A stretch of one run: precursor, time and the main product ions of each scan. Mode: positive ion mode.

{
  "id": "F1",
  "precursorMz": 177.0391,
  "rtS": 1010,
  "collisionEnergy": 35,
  "peakList": [[94.9718, 5.3], [129.0357, 7.3], [140.9001, 100.0], [149.0155, 3.8], [158.9047, 6.3]]
}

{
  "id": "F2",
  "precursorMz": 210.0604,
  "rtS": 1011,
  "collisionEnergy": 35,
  "peakList": [[175.0427, 4.2], [192.8536, 100.0]]
}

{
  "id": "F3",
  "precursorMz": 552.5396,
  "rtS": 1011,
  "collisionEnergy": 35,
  "peakList": [[337.3621, 55.7], [359.9605, 40.4], [372.2224, 51.4], [373.0981, 31.4], [413.0150, 68.5], [417.6512, 34.8], [455.2614, 20.7], [485.0030, 45.9], [493.1518, 29.9], [533.6317, 100.0]]
}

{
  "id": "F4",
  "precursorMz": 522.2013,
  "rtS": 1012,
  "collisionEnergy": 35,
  "peakList": [[240.9193, 34.8], [312.9995, 22.4], [324.3085, 35.2], [324.9496, 100.0], [330.0296, 20.4], [342.2472, 33.9], [387.8485, 48.0], [454.7456, 19.8], [486.8129, 27.7], [504.6105, 93.6]]
}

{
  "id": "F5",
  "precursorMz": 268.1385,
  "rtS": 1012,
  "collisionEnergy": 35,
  "peakList": [[89.0003, 44.7], [135.0269, 19.1], [136.0269, 100.0], [182.1027, 15.1], [201.0800, 15.5], [222.0320, 15.5], [232.8164, 62.4], [240.1976, 19.3], [249.9064, 80.7], [250.8961, 68.0]]
}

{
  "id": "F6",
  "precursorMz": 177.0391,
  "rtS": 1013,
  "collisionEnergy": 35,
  "peakList": [[94.9623, 5.2], [128.9973, 7.8], [140.9445, 100.0], [148.9737, 3.5]]
}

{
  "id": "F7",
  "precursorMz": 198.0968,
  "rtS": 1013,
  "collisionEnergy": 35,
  "peakList": [[69.0073, 54.5], [80.9693, 45.2], [82.9204, 100.0], [92.9402, 50.1], [97.0348, 93.4], [107.0315, 56.9], [111.0100, 39.9], [113.9016, 47.8], [121.0335, 54.1], [180.1595, 84.3]]
}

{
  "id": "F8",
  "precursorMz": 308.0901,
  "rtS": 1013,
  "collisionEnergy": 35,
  "peakList": [[161.9663, 25.4], [179.0145, 100.0], [233.0066, 15.7], [290.0837, 11.0]]
}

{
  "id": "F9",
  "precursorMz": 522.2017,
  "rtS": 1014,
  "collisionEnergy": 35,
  "peakList": [[324.9090, 100.0], [351.2408, 39.6], [388.1317, 14.0], [417.8371, 38.4], [427.9715, 10.9], [459.8491, 19.3], [476.7920, 11.5], [486.6891, 15.1], [504.8395, 22.5], [505.4433, 13.0]]
}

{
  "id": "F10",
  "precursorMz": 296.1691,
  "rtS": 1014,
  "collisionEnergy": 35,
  "peakList": [[200.0729, 7.0], [208.2185, 3.8], [229.0565, 3.4], [236.1759, 2.8], [250.2305, 6.3], [251.1239, 14.1], [253.3075, 3.6], [261.0040, 3.0], [279.0206, 100.0], [287.1367, 3.9]]
}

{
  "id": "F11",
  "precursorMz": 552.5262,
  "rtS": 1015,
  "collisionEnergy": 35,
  "peakList": [[283.9843, 34.3], [331.0125, 44.9], [339.7351, 46.9], [372.0533, 67.5], [406.1560, 100.0], [436.3746, 53.4], [452.1291, 55.5], [455.2807, 97.8], [492.9566, 36.0], [534.5598, 77.4]]
}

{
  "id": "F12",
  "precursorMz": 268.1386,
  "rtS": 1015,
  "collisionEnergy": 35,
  "peakList": [[88.9445, 37.4], [118.0288, 10.4], [134.8602, 29.0], [135.9521, 54.5], [201.0717, 16.4], [212.1506, 9.5], [232.8541, 43.5], [240.1476, 19.1], [249.9473, 67.0], [250.9905, 100.0]]
}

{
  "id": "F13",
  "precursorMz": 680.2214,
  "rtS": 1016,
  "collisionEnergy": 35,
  "peakList": [[255.0171, 24.5], [280.8107, 19.3], [306.7430, 30.1], [322.8775, 21.4], [341.0103, 23.8], [363.7872, 21.0], [364.8276, 89.3], [496.8033, 20.4], [644.0392, 20.1], [662.5316, 100.0]]
}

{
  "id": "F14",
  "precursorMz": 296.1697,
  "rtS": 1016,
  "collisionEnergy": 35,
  "peakList": [[205.8692, 4.0], [214.1989, 4.1], [222.2266, 2.1], [229.1520, 3.4], [235.9768, 2.2], [250.9926, 12.2], [278.2662, 18.4], [279.0884, 100.0], [286.8083, 3.4]]
}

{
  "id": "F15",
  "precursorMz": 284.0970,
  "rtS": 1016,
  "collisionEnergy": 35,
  "peakList": [[94.9317, 14.3], [104.9753, 41.8], [149.0778, 10.1], [230.9524, 34.5], [248.2808, 71.5], [249.0401, 100.0], [265.3002, 21.2], [266.0265, 56.2], [266.8101, 9.5], [269.9408, 10.5]]
}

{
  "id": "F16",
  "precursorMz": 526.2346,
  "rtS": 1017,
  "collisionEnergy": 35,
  "peakList": [[255.8836, 44.2], [334.1003, 24.8], [347.1674, 56.9], [350.0947, 19.4], [354.0562, 30.4], [364.0372, 43.2], [365.0585, 28.8], [392.0738, 100.0], [397.1553, 19.4], [508.2994, 26.6]]
}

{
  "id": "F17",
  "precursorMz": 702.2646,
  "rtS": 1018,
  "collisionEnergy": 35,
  "peakList": [[404.3193, 25.7], [427.9813, 21.9], [512.4264, 20.0], [534.9600, 39.9], [536.3022, 100.0], [569.2912, 59.4]]
}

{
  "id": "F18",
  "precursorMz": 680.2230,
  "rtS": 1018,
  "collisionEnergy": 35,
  "peakList": [[298.9422, 26.9], [347.1648, 39.4], [364.8925, 100.0], [454.3950, 30.2], [455.2181, 21.1], [496.8834, 23.6], [497.8680, 41.2], [644.3931, 25.5], [661.5346, 22.2], [662.6327, 50.9]]
}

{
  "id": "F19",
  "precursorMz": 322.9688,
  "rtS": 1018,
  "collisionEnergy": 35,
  "peakList": [[192.9654, 3.2], [232.9413, 37.4], [261.0191, 100.0], [276.9207, 44.7], [278.2021, 4.8], [279.0980, 8.9], [286.9362, 31.5], [304.9488, 92.0]]
}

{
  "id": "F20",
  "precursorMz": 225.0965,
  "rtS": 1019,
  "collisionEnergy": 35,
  "peakList": [[104.9392, 15.7], [155.0208, 8.1], [163.0544, 14.2], [179.0642, 12.5], [183.2280, 12.9], [183.9907, 14.4], [189.1075, 7.9], [207.0682, 100.0], [208.2075, 24.8], [209.0650, 69.4]]
}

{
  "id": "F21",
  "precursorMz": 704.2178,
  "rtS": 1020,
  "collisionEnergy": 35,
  "peakList": [[219.0090, 40.0], [286.9452, 47.3], [347.0638, 34.1], [364.8668, 100.0], [450.9869, 81.9], [520.8970, 29.2], [538.8817, 35.0], [539.8267, 14.0], [570.1319, 15.7], [668.8687, 19.6]]
}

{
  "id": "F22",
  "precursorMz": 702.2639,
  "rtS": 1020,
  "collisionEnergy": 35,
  "peakList": [[337.2303, 42.7], [492.1561, 29.1], [511.2215, 69.2], [516.2872, 44.0], [536.1598, 100.0], [569.1197, 74.2], [584.9243, 70.3], [626.2339, 34.2]]
}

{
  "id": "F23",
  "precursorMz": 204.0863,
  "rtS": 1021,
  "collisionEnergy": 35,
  "peakList": [[59.9654, 69.3], [113.9316, 73.4], [126.0311, 71.2], [138.0128, 20.5], [144.1205, 32.1], [144.9416, 41.4], [156.0077, 34.6], [168.0568, 98.1], [186.0253, 100.0], [186.8912, 21.8]]
}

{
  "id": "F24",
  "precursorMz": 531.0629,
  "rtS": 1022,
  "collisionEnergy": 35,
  "peakList": [[249.0163, 2.8], [277.0457, 22.4], [288.9464, 2.5], [306.9382, 22.5], [308.8993, 5.7], [336.7432, 12.2], [350.9978, 8.0], [369.0474, 16.8], [378.8166, 3.2], [396.8944, 100.0]]
}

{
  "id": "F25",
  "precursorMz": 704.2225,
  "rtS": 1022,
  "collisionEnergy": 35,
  "peakList": [[218.9038, 100.0], [268.9711, 28.5], [287.1570, 33.6], [346.9399, 53.6], [365.0345, 58.7], [450.9227, 55.3], [460.6909, 19.9], [533.2700, 23.3], [614.7259, 26.8], [650.4217, 31.3]]
}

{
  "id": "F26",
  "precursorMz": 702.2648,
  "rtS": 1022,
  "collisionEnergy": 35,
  "peakList": [[196.2033, 18.2], [368.8718, 12.9], [403.1538, 14.3], [535.1456, 38.5], [536.2342, 100.0], [568.3173, 10.2]]
}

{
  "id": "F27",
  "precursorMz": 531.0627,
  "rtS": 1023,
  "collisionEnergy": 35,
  "peakList": [[249.0383, 4.5], [277.0210, 21.4], [289.0643, 2.3], [306.8417, 24.8], [308.8887, 4.7], [336.7520, 14.6], [351.1119, 7.8], [369.0034, 22.5], [396.9897, 100.0], [412.8986, 2.5]]
}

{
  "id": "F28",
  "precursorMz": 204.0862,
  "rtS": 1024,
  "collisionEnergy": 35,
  "peakList": [[59.9129, 46.7], [113.9954, 57.0], [125.9841, 38.6], [138.0210, 18.1], [144.0300, 25.3], [144.9923, 41.9], [156.0435, 21.0], [167.9584, 100.0], [186.0228, 73.5], [187.1159, 18.3]]
}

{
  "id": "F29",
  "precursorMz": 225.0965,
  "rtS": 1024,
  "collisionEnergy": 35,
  "peakList": [[105.0217, 19.8], [146.9787, 16.8], [163.1032, 12.3], [179.1338, 24.2], [183.9763, 19.5], [188.9357, 15.2], [197.0171, 9.9], [206.9922, 100.0], [209.1295, 71.3], [211.0454, 9.3]]
}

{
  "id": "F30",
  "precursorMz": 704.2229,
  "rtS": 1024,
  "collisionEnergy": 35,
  "peakList": [[218.9725, 51.8], [286.9701, 23.0], [328.9608, 22.0], [347.1445, 38.6], [365.0140, 100.0], [432.9903, 16.6], [450.9065, 21.2], [520.2730, 19.7], [521.1038, 16.1], [527.2274, 11.5]]
}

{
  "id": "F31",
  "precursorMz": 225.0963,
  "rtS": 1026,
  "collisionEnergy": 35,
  "peakList": [[105.0366, 14.8], [147.0233, 6.9], [179.1144, 12.6], [183.8586, 16.2], [189.0598, 12.3], [197.0172, 11.3], [207.0686, 100.0], [208.0953, 16.8], [209.0430, 65.4], [211.0360, 6.0]]
}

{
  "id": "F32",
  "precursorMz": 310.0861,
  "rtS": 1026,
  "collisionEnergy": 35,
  "peakList": [[117.9971, 3.3], [164.0020, 24.4], [180.9290, 100.0], [235.0373, 16.5], [292.0668, 7.6]]
}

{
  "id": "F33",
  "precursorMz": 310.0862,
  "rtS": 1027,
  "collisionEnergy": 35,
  "peakList": [[118.0259, 2.0], [145.9247, 2.2], [163.9675, 24.8], [180.9798, 100.0], [235.0302, 14.9], [292.1369, 8.2], [293.1467, 2.8]]
}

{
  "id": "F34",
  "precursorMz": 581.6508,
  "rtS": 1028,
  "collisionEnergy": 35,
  "peakList": [[298.8596, 20.6], [327.0910, 20.7], [356.9429, 60.9], [371.0157, 22.4], [373.0656, 45.1], [389.0570, 50.9], [399.3225, 36.4], [418.8391, 100.0], [447.0229, 24.2]]
}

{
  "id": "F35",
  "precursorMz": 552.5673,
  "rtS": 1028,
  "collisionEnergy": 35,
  "peakList": [[315.9283, 40.6], [357.6661, 19.0], [360.9131, 40.4], [376.1334, 26.7], [418.0345, 100.0], [419.1278, 34.4], [423.4855, 50.0], [447.9987, 69.5], [461.1404, 52.2], [534.5902, 28.7]]
}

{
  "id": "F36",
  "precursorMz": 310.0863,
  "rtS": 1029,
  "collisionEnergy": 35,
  "peakList": [[118.0726, 2.3], [164.0190, 20.9], [180.9850, 100.0], [235.0313, 14.1], [292.0418, 7.0]]
}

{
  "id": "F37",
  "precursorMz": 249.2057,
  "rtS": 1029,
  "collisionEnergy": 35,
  "peakList": [[100.9768, 7.6], [114.8961, 36.3], [116.9808, 14.8], [172.9778, 100.0], [174.9344, 9.4], [187.0147, 2.9], [193.1842, 3.4], [203.0208, 3.8], [231.0113, 36.4], [231.9985, 13.3]]
}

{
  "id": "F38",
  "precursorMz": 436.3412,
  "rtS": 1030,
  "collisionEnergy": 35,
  "peakList": [[149.0376, 3.8], [192.1934, 2.4], [279.0331, 2.1], [307.1519, 3.1], [376.0214, 2.6], [390.4451, 14.4], [391.0805, 100.0], [392.0810, 2.5], [418.1650, 9.7], [427.2224, 2.2]]
}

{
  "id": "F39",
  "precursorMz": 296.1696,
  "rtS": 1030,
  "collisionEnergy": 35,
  "peakList": [[134.0617, 4.0], [200.1038, 6.0], [205.7901, 5.2], [207.9907, 4.2], [215.1635, 9.6], [236.2567, 3.1], [250.1725, 2.8], [255.0342, 2.5], [279.0908, 100.0], [287.2160, 3.2]]
}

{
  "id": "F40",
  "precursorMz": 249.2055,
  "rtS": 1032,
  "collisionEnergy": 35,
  "peakList": [[100.9120, 8.1], [114.8529, 23.8], [116.9944, 11.2], [172.9366, 100.0], [174.8336, 7.0], [193.0888, 4.5], [202.8648, 7.4], [221.0281, 3.7], [230.9802, 36.4], [232.0358, 14.3]]
}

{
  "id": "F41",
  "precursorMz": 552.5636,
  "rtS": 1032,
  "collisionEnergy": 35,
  "peakList": [[343.6831, 19.9], [349.1899, 27.9], [371.0219, 29.2], [416.7249, 20.0], [417.9763, 43.9], [418.9377, 19.8], [466.0233, 21.1], [516.5765, 36.4], [534.5113, 57.0], [535.1928, 100.0]]
}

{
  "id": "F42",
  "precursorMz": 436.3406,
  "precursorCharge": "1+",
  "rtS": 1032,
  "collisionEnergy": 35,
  "peakList": [[256.7401, 2.4], [260.3076, 3.6], [306.9661, 2.8], [390.3085, 5.7], [391.0509, 100.0], [392.1539, 2.1], [417.9590, 3.8], [418.7859, 2.2]]
}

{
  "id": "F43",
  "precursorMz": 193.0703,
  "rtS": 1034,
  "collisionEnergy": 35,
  "peakList": [[128.9517, 7.1], [138.9740, 3.0], [146.8195, 100.0], [156.9309, 41.1], [163.0363, 5.9], [164.1346, 2.9], [164.9357, 10.9], [175.0146, 28.9]]
}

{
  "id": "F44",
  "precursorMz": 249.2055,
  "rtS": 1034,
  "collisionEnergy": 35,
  "peakList": [[100.8844, 4.7], [114.8857, 33.2], [116.9132, 11.2], [172.9596, 100.0], [175.0063, 11.5], [186.9489, 4.7], [189.0663, 6.2], [203.0170, 8.7], [230.9664, 45.5], [232.0911, 8.8]]
}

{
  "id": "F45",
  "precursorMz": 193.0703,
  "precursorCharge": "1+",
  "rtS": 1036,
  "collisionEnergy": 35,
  "peakList": [[128.9953, 9.8], [146.8626, 100.0], [156.9290, 43.8], [163.0521, 4.2], [165.0046, 10.4], [174.9517, 25.4], [176.0418, 2.2]]
}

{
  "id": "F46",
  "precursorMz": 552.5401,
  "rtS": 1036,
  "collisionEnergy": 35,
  "peakList": [[230.2772, 93.2], [315.1082, 39.6], [353.9990, 66.6], [372.6583, 73.2], [391.3405, 29.8], [417.9688, 43.0], [433.9559, 53.0], [463.0092, 100.0], [464.2197, 59.8], [485.1395, 60.9]]
}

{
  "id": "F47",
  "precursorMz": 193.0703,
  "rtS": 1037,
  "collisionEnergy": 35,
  "peakList": [[128.9812, 9.6], [146.9369, 100.0], [148.1367, 2.1], [156.9575, 45.3], [162.9362, 6.2], [164.9079, 13.3], [174.9645, 30.5], [175.9723, 3.5]]
}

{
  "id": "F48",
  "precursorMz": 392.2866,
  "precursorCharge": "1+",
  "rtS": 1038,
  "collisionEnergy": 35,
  "peakList": [[148.9617, 100.0], [150.0241, 68.2], [166.8936, 21.4], [167.9716, 25.1], [230.0711, 14.3], [278.9052, 33.2], [280.0461, 34.4], [303.3325, 13.0], [348.0001, 20.2], [373.9997, 24.7]]
}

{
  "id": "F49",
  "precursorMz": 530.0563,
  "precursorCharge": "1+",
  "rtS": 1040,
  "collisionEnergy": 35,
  "peakList": [[324.0961, 19.9], [358.9129, 14.2], [367.8070, 54.6], [395.9169, 100.0], [412.1842, 11.0], [413.0809, 65.2], [422.2137, 15.1], [438.9179, 11.7], [486.2702, 16.9], [512.0451, 27.3]]
}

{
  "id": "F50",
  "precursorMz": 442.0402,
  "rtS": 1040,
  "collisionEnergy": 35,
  "peakList": [[279.0886, 13.8], [308.0788, 35.6], [313.1800, 13.1], [322.2407, 13.4], [338.1505, 21.2], [352.2244, 12.6], [382.0580, 12.6], [395.9997, 9.9], [398.3483, 22.8], [424.1037, 100.0]]
}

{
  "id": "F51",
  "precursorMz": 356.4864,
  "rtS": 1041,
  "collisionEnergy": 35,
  "peakList": [[118.1339, 13.1], [193.9969, 25.4], [292.8773, 8.9], [293.9927, 9.0], [310.0988, 13.5], [313.9722, 16.4], [315.0817, 15.1], [332.7239, 9.5], [338.3020, 100.0], [339.0874, 14.9]]
}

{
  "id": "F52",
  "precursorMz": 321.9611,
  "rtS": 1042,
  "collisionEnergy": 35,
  "peakList": [[130.0449, 2.1], [276.0940, 2.1], [277.9646, 100.0], [303.2435, 2.8], [304.0940, 2.6]]
}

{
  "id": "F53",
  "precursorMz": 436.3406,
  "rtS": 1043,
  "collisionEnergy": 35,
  "peakList": [[233.1946, 5.1], [279.1174, 3.0], [306.9947, 2.3], [375.9688, 2.7], [376.9450, 2.1], [391.0002, 100.0], [418.1004, 7.6], [419.0636, 2.8]]
}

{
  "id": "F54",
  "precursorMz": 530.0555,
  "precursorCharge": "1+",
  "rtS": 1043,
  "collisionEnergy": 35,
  "peakList": [[272.9513, 15.9], [305.9047, 21.7], [358.9571, 21.1], [368.1092, 76.1], [376.8550, 43.2], [394.7813, 100.0], [395.6741, 60.7], [412.3994, 16.3], [413.0726, 58.3], [512.1984, 17.3]]
}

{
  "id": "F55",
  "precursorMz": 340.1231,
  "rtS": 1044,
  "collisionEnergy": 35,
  "peakList": [[170.9929, 11.1], [174.8646, 60.1], [188.9511, 32.8], [254.0178, 6.3], [287.0166, 16.4], [296.1400, 10.1], [304.1317, 9.5], [304.8492, 21.4], [322.0237, 100.0], [322.9091, 8.3]]
}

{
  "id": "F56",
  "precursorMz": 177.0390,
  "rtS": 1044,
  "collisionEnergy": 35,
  "peakList": [[94.9729, 5.5], [128.9734, 7.6], [140.9087, 100.0], [149.0739, 3.4], [158.9396, 5.8]]
}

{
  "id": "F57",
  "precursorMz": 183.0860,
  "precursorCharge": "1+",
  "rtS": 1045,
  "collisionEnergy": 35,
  "peakList": [[59.9557, 8.7], [85.9008, 48.4], [112.0505, 8.2], [124.9888, 11.6], [138.0382, 10.4], [139.9268, 9.5], [142.9087, 29.5], [147.8599, 24.6], [156.1142, 8.5], [165.9911, 100.0]]
}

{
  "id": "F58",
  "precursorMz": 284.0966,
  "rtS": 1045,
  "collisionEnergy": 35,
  "peakList": [[104.8931, 30.4], [109.0806, 16.5], [135.0989, 15.4], [231.0494, 31.9], [239.1059, 15.7], [247.2687, 26.0], [249.0656, 100.0], [265.2981, 31.2], [266.2234, 48.7], [270.0927, 23.0]]
}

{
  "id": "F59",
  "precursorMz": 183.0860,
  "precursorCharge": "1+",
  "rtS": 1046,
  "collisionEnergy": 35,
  "peakList": [[85.9878, 38.4], [125.0069, 11.4], [138.0438, 9.4], [139.9953, 14.4], [141.9949, 12.0], [142.9275, 24.5], [147.9562, 39.7], [156.0442, 13.6], [166.0511, 100.0], [174.8440, 9.9]]
}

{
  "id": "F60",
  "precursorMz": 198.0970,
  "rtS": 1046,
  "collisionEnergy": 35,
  "peakList": [[68.9016, 35.2], [80.9560, 45.1], [82.9906, 100.0], [92.9781, 41.2], [94.9009, 37.6], [96.9650, 74.1], [100.0157, 35.9], [107.0025, 41.2], [121.0109, 60.8], [179.9581, 68.9]]
}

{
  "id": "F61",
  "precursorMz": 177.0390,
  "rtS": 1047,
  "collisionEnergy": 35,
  "peakList": [[94.9242, 5.1], [129.0145, 7.3], [140.8810, 100.0], [148.9124, 2.9], [158.8354, 5.9]]
}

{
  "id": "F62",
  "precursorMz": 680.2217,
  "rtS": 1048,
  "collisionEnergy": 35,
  "peakList": [[211.0576, 22.2], [228.7560, 16.6], [280.9254, 58.8], [298.9174, 61.5], [306.8833, 59.7], [340.3872, 24.0], [470.7426, 21.0], [472.2886, 44.4], [496.1656, 28.8], [662.3092, 100.0]]
}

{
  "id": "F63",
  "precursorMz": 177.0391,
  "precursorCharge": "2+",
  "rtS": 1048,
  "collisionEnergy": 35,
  "peakList": [[94.9692, 5.5], [128.9766, 7.2], [140.9228, 100.0], [148.9652, 3.6], [158.9020, 6.6]]
}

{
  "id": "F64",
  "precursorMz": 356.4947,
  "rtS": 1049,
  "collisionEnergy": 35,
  "peakList": [[118.0680, 47.3], [176.0757, 40.5], [194.2334, 90.5], [260.1437, 39.6], [266.8997, 36.0], [274.9492, 52.1], [309.9632, 40.5], [314.8662, 65.5], [315.8083, 100.0], [333.1041, 37.0]]
}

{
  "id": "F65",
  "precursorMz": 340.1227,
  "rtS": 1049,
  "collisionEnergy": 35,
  "peakList": [[129.9676, 3.5], [157.0010, 6.3], [171.0192, 4.5], [174.8403, 48.7], [188.9495, 28.4], [286.9303, 15.3], [304.3297, 7.7], [305.0757, 9.1], [322.0151, 100.0], [322.9993, 7.6]]
}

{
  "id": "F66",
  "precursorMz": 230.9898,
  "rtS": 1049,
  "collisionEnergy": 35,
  "peakList": [[111.0367, 31.8], [142.1166, 24.4], [143.0847, 34.4], [158.9545, 21.8], [171.0361, 16.6], [185.0426, 43.9], [189.0735, 23.3], [212.2421, 40.5], [213.0672, 100.0], [214.1737, 23.0]]
}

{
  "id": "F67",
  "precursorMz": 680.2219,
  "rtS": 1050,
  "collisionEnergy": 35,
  "peakList": [[255.1440, 42.8], [281.3448, 34.1], [298.9241, 100.0], [364.3770, 70.5], [365.0865, 41.8], [472.6888, 35.0], [512.2815, 42.9], [530.0223, 38.7], [662.0887, 64.8], [662.8401, 35.1]]
}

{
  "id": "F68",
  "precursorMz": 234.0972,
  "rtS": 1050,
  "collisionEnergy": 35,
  "peakList": [[105.0710, 13.1], [122.1057, 15.4], [147.8864, 5.6], [188.0488, 27.9], [189.9973, 35.9], [192.8344, 10.7], [197.9643, 29.9], [206.2031, 16.0], [215.9801, 100.0], [216.9506, 27.8]]
}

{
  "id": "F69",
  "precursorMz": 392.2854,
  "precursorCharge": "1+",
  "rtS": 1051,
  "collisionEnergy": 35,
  "peakList": [[148.9914, 100.0], [149.9649, 84.5], [166.9838, 41.7], [260.1859, 12.1], [263.0484, 12.7], [279.3491, 31.6], [280.2243, 29.2], [346.2851, 9.6], [361.9828, 13.2], [373.9902, 23.5]]
}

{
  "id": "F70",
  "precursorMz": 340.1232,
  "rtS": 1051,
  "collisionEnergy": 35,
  "peakList": [[157.0496, 8.2], [171.1310, 4.7], [174.9421, 46.8], [188.9274, 31.6], [259.2109, 3.9], [287.0241, 12.4], [298.9137, 3.3], [303.9619, 10.1], [304.9093, 17.4], [322.0541, 100.0]]
}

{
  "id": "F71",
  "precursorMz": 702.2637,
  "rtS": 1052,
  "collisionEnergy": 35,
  "peakList": [[448.0967, 15.3], [511.3671, 10.1], [522.0476, 14.4], [535.2548, 100.0], [536.2135, 45.7], [567.6712, 9.3], [579.6317, 6.7]]
}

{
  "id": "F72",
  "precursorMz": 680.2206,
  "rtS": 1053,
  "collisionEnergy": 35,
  "peakList": [[298.9972, 100.0], [307.1046, 44.5], [322.8295, 25.5], [364.8067, 85.6], [446.1449, 22.9], [461.0284, 21.9], [472.6813, 24.0], [496.3799, 27.4], [498.0184, 36.5], [662.0067, 88.5]]
}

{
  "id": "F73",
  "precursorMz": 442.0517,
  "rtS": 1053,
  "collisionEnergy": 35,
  "peakList": [[278.8955, 20.4], [321.9792, 24.0], [352.0310, 64.1], [354.0395, 19.3], [368.0479, 23.1], [370.2855, 41.7], [386.0009, 27.9], [395.8865, 28.6], [400.9536, 52.1], [424.3041, 100.0]]
}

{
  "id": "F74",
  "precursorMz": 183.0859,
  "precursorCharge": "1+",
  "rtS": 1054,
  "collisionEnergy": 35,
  "peakList": [[68.9801, 4.5], [98.9736, 2.7], [111.0381, 2.7], [128.9739, 11.6], [141.8862, 12.6], [146.9791, 58.8], [164.9536, 100.0]]
}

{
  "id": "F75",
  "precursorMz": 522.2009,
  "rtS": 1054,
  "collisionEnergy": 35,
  "peakList": [[269.0336, 31.9], [271.0483, 35.6], [283.2693, 35.7], [324.1232, 26.9], [324.9000, 49.9], [343.2491, 29.4], [369.8995, 25.8], [388.1087, 44.0], [393.1900, 24.6], [504.4375, 100.0]]
}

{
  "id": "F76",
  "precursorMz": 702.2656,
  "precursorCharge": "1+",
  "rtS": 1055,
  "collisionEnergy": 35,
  "peakList": [[471.9049, 22.4], [513.3431, 14.3], [522.2772, 32.0], [535.3309, 28.9], [536.3337, 100.0], [567.9219, 22.4]]
}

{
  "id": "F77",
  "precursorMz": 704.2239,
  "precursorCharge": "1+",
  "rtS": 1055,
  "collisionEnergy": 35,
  "peakList": [[219.0417, 32.9], [287.0229, 24.8], [347.0928, 58.3], [362.1305, 18.7], [365.1575, 100.0], [407.1199, 16.4], [450.8394, 29.7], [504.7592, 29.3], [632.9779, 18.9], [668.5912, 24.0]]
}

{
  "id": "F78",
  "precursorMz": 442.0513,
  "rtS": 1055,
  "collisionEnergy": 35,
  "peakList": [[160.8971, 10.0], [336.0516, 14.0], [337.8014, 19.9], [350.3399, 23.5], [359.2109, 9.4], [397.1003, 10.0], [406.7065, 17.0], [423.9985, 100.0], [424.9619, 25.0], [432.8889, 22.1]]
}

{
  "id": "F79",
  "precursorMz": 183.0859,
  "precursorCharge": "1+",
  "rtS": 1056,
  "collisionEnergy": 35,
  "peakList": [[68.9583, 3.7], [98.9383, 2.9], [110.9581, 3.3], [128.8980, 10.2], [141.8417, 11.6], [146.9745, 58.1], [164.9097, 100.0]]
}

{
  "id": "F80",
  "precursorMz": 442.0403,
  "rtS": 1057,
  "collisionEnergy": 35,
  "peakList": [[178.1700, 23.5], [262.9185, 28.1], [270.8658, 19.3], [309.2012, 28.3], [315.2618, 22.5], [367.8868, 24.0], [395.8493, 67.9], [397.3522, 25.7], [411.9368, 20.1], [424.0037, 100.0]]
}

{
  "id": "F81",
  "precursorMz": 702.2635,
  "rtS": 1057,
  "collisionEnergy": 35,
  "peakList": [[195.0905, 14.3], [437.1497, 38.8], [509.9938, 23.9], [511.1198, 22.3], [536.0522, 100.0], [555.9542, 30.3], [647.5856, 81.5], [684.1755, 30.4], [684.8992, 40.6]]
}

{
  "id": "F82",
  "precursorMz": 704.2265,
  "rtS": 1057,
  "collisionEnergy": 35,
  "peakList": [[218.9169, 28.6], [286.9407, 21.4], [328.9979, 11.7], [347.1843, 28.6], [364.3785, 16.2], [365.0209, 100.0], [450.4783, 10.0], [451.2001, 19.5], [521.0997, 41.5], [538.8890, 16.7]]
}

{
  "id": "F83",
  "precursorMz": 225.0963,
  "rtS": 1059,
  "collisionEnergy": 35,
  "peakList": [[104.9243, 23.8], [147.1118, 17.2], [163.0516, 7.3], [179.0699, 11.1], [183.8961, 26.8], [189.0820, 14.4], [197.0498, 20.6], [201.9632, 6.9], [207.0139, 100.0], [209.1083, 38.6]]
}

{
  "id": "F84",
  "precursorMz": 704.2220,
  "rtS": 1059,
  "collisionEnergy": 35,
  "peakList": [[219.0685, 35.1], [287.1205, 18.2], [319.2034, 14.1], [347.0820, 42.0], [364.8193, 100.0], [375.3287, 12.3], [450.3325, 9.6], [451.0122, 25.9], [520.7386, 16.2], [651.1187, 15.3]]
}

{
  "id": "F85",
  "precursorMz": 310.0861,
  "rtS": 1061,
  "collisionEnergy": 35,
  "peakList": [[164.0677, 21.5], [181.0185, 100.0], [235.0282, 16.0], [292.1897, 7.3], [293.0188, 3.0]]
}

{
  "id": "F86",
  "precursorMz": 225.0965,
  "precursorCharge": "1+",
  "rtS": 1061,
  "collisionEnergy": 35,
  "peakList": [[104.9279, 16.4], [147.0426, 13.2], [165.0227, 6.8], [178.9560, 7.1], [183.9242, 22.2], [189.0763, 14.4], [197.0087, 16.2], [207.0291, 100.0], [208.1951, 10.5], [209.0925, 51.2]]
}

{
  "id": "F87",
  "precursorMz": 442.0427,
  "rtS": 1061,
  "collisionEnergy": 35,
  "peakList": [[212.1715, 30.6], [280.0848, 27.9], [300.0108, 16.2], [306.8472, 27.3], [310.2385, 34.8], [325.3333, 36.1], [350.8862, 33.2], [377.4317, 16.2], [388.8480, 18.9], [396.0608, 100.0]]
}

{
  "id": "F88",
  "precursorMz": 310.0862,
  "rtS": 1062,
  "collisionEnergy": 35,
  "peakList": [[145.9567, 2.5], [163.9294, 24.4], [180.9813, 100.0], [235.0130, 15.8], [291.9897, 8.3], [293.0275, 2.6]]
}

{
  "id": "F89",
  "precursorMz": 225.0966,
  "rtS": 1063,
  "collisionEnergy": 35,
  "peakList": [[104.9839, 15.4], [146.9750, 12.4], [178.9810, 9.8], [183.9271, 22.5], [189.1048, 20.0], [197.0085, 14.0], [207.0273, 100.0], [208.1390, 20.7], [209.0053, 72.8], [211.0983, 7.4]]
}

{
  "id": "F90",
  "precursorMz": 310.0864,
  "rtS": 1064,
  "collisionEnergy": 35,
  "peakList": [[145.9396, 2.3], [163.9003, 27.1], [180.9569, 100.0], [234.9975, 17.2], [291.9791, 9.0], [293.0970, 4.5]]
}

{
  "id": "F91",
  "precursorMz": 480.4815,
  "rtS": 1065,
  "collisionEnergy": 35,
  "peakList": [[317.8675, 18.6], [319.0106, 28.4], [346.0841, 14.6], [350.9668, 99.0], [376.2806, 17.7], [381.1248, 20.0], [415.9977, 17.8], [434.2530, 22.7], [438.0287, 17.4], [462.1997, 100.0]]
}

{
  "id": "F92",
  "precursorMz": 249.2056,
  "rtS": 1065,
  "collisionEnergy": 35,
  "peakList": [[100.9969, 4.7], [114.9261, 23.7], [116.9078, 15.1], [173.0271, 100.0], [175.0241, 10.9], [189.2160, 3.7], [193.0452, 4.1], [204.0367, 4.4], [231.1120, 31.4], [232.0251, 4.2]]
}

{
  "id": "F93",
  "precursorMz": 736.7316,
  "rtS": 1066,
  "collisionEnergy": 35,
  "peakList": [[460.8670, 60.2], [498.3655, 67.1], [552.8917, 100.0]]
}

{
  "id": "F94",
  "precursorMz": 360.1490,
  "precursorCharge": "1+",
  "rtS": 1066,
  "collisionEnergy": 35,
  "peakList": [[127.1194, 3.9], [180.2006, 5.8], [198.1247, 6.8], [288.8411, 15.7], [306.9236, 9.0], [324.1105, 24.9], [324.8629, 100.0], [341.3595, 16.2], [342.3875, 23.0], [342.9958, 70.7]]
}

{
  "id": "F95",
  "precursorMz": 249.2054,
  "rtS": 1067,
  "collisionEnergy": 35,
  "peakList": [[100.9975, 5.3], [114.9120, 28.1], [116.9139, 14.5], [172.9929, 100.0], [174.8913, 8.4], [193.1382, 3.0], [203.0712, 3.2], [204.2568, 4.1], [213.1772, 3.0], [231.0427, 27.7]]
}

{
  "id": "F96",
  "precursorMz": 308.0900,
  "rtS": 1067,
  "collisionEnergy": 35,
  "peakList": [[143.9307, 2.7], [161.9179, 24.8], [178.9236, 100.0], [233.0516, 14.8], [289.9840, 7.5], [291.2024, 2.8]]
}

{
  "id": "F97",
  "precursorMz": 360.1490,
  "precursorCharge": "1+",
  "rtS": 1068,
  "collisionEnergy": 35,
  "peakList": [[180.1165, 6.2], [198.1961, 4.4], [258.7379, 3.9], [272.1665, 2.8], [288.9467, 14.8], [323.7771, 8.3], [324.8126, 100.0], [341.4203, 6.7], [342.1391, 8.7], [342.7559, 68.3]]
}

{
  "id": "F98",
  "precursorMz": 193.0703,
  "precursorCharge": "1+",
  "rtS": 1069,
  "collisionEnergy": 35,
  "peakList": [[118.9923, 2.1], [128.9034, 8.2], [138.9692, 3.2], [146.8578, 100.0], [156.9167, 42.6], [162.9950, 6.5], [164.9189, 12.1], [174.9993, 26.3], [176.0627, 3.5]]
}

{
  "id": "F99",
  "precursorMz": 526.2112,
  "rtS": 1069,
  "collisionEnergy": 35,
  "peakList": [[303.8720, 23.0], [318.1829, 67.8], [320.2903, 30.3], [336.9114, 42.0], [363.8593, 34.0], [365.2307, 26.7], [392.0266, 100.0], [397.1373, 72.7], [428.2390, 24.4], [445.1885, 34.1]]
}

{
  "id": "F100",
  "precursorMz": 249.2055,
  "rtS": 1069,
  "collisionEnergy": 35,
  "peakList": [[100.9101, 6.1], [114.9130, 30.1], [116.8690, 13.0], [172.9304, 100.0], [174.9279, 8.1], [189.1101, 5.5], [202.9141, 3.3], [204.1027, 3.7], [231.0546, 32.2], [232.0338, 3.4]]
}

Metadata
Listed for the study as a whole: Petroselinum crispum, blank sample
Instrument: LTQ-FT (Thermo Fisher Scientific)
This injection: organism: Petroselinum crispum; treatment: greenhouse grown, 34S labeled; tissue: shoot
Dataset: LC-MS analysis of parsley
